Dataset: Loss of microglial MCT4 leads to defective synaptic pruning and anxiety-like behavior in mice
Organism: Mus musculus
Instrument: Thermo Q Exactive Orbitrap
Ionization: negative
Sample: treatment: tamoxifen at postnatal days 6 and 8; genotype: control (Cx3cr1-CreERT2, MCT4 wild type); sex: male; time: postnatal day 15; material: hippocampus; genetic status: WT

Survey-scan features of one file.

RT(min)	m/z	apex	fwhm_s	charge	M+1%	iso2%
3.93	93.027	6.3e3	12	-	-	-
3.93	288.929	1.4e4	18	-	-	-
3.93	234.941	1.4e4	10	-	-	-
3.93	302.826	8.7e3	6	-	-	-
3.93	130.956	7.5e3	14	-	-	-
3.93	198.892	7.1e3	3	-	-	-
3.93	200.850	6.7e3	10	-	-	-
3.93	124.006	5.8e3	4	-	-	-
3.94	232.978	3.5e4	55	-	-	-
3.94	125.899	2.0e4	5	-	-	-
3.94	242.859	2.0e4	17	-	-	-
3.94	218.857	1.7e4	15	-	-	-
3.94	237.988	1.2e4	8	-	-	-
3.94	238.859	6.4e3	12	-	-	-
3.94	139.050	5.6e3	3	-	-	-
3.95	218.851	6.0e4	17	-	-	-
3.95	175.945	1.3e4	13	-	-	-
3.96	136.963	1.5e4	4	-	-	-
3.96	354.880	5.6e3	12	-	-	-
3.96	354.061	5.1e3	4	-	-	-
3.97	144.976	1.5e4	4	-	-	-
3.97	318.777	1.3e4	11	-	-	-
3.97	156.958	9.7e3	17	-	-	-
3.97	306.990	5.7e3	11	-	-	-
3.97	241.059	5.3e3	14	-	-	-
3.97	173.081	5.2e3	13	-	-	-
3.97	375.857	5.0e3	4	-	-	-
3.97	110.023	4.9e3	2	-	-	-
3.98	117.931	6.5e3	5	-	-	-
3.98	236.887	6.1e3	3	-	-	-
3.99	219.851	7.7e3	14	-	-	-
4.00	134.889	2.0e4	4	-	-	-
4.00	135.030	9.0e3	9	-	-	-
4.00	230.529	5.1e3	6	-	-	-
4.00	257.006	3.7e3	6	-	-	-
4.01	175.043	1.4e4	22	-	-	-
4.01	125.899	9.3e3	7	-	-	-
4.01	161.044	6.7e3	8	-	-	-
4.02	244.939	2.4e4	18	-	-	-
4.02	136.897	1.5e4	3	-	-	-
4.02	96.971	1.1e4	8	-	-	-
4.02	100.990	5.1e3	7	-	-	-
4.03	136.963	1.1e4	6	-	-	-
4.03	300.098	8.4e3	3	-	-	-
4.03	97.974	8.0e3	7	-	-	-
4.03	190.887	6.6e3	37	-	-	-
4.03	89.013	6.4e3	8	-	-	-
4.03	294.885	5.4e3	8	-	-	-
4.03	394.867	4.5e3	5	-	-	-
4.03	145.061	4.2e3	3	-	-	-
4.03	350.883	3.9e3	6	-	-	-
4.04	139.039	5.8e3	4	-	-	-
4.04	237.915	4.1e3	11	-	-	-
4.04	154.995	4.0e3	7	-	-	-
4.05	119.060	9.6e3	19	-	-	-
4.05	134.071	5.9e3	10	-	-	-
4.05	354.061	4.0e3	6	-	-	-
4.06	92.032	8.0e3	36	-	-	-
4.06	158.949	7.3e3	25	-	-	-
4.06	125.023	4.4e3	9	-	-	-
4.06	194.892	4.3e3	14	-	-	-
4.07	338.794	1.0e5	22	-	-	-
4.07	339.795	6.4e4	13	-	-	-
4.07	273.966	5.3e4	19	-	-	-
4.07	396.761	7.1e3	9	-	-	-
4.07	353.882	6.3e3	10	-	-	-
4.07	352.880	4.1e3	5	-	-	-
4.07	403.008	3.8e3	4	-	-	-
4.09	337.796	8.7e4	23	-	-	-
4.09	334.797	7.6e4	23	1	15	76
4.09	399.762	8.4e3	14	-	-	-
4.09	194.917	5.0e3	6	-	-	-
4.09	85.006	4.9e3	7	-	-	-
4.09	370.867	3.8e3	4	-	-	-
4.10	142.981	5.6e3	6	-	-	-
4.10	401.760	4.0e3	5	-	-	-
4.11	292.890	5.9e3	12	-	-	-
4.12	400.762	1.3e4	9	-	-	-
4.12	402.765	5.4e3	3	-	-	-
4.12	145.086	3.9e3	9	-	-	-
4.13	162.887	1.3e4	8	-	-	-
4.14	68.013	8.0e4	8	-	-	-
4.14	317.921	1.1e4	7	-	-	-
4.14	394.764	9.9e3	5	-	-	-
4.14	157.051	8.8e3	20	-	-	-
4.14	210.930	8.5e3	6	-	-	-
4.14	290.893	5.5e3	9	-	-	-
4.15	144.055	7.7e3	23	-	-	-
4.15	171.066	5.9e3	21	-	-	-
4.15	177.077	4.7e3	4	-	-	-
4.15	199.133	4.6e3	5	-	-	-
4.15	187.061	4.0e3	9	-	-	-
4.17	146.071	6.0e3	21	-	-	-
4.17	100.967	4.3e3	5	-	-	-
4.17	273.883	2.8e4	40	-	-	-
4.17	107.035	2.6e4	18	-	-	-
4.17	350.860	1.8e4	28	1	20	-
4.17	145.051	1.4e4	18	-	-	-
4.17	270.888	7.9e3	17	-	-	-
4.17	235.871	5.4e3	24	-	-	-
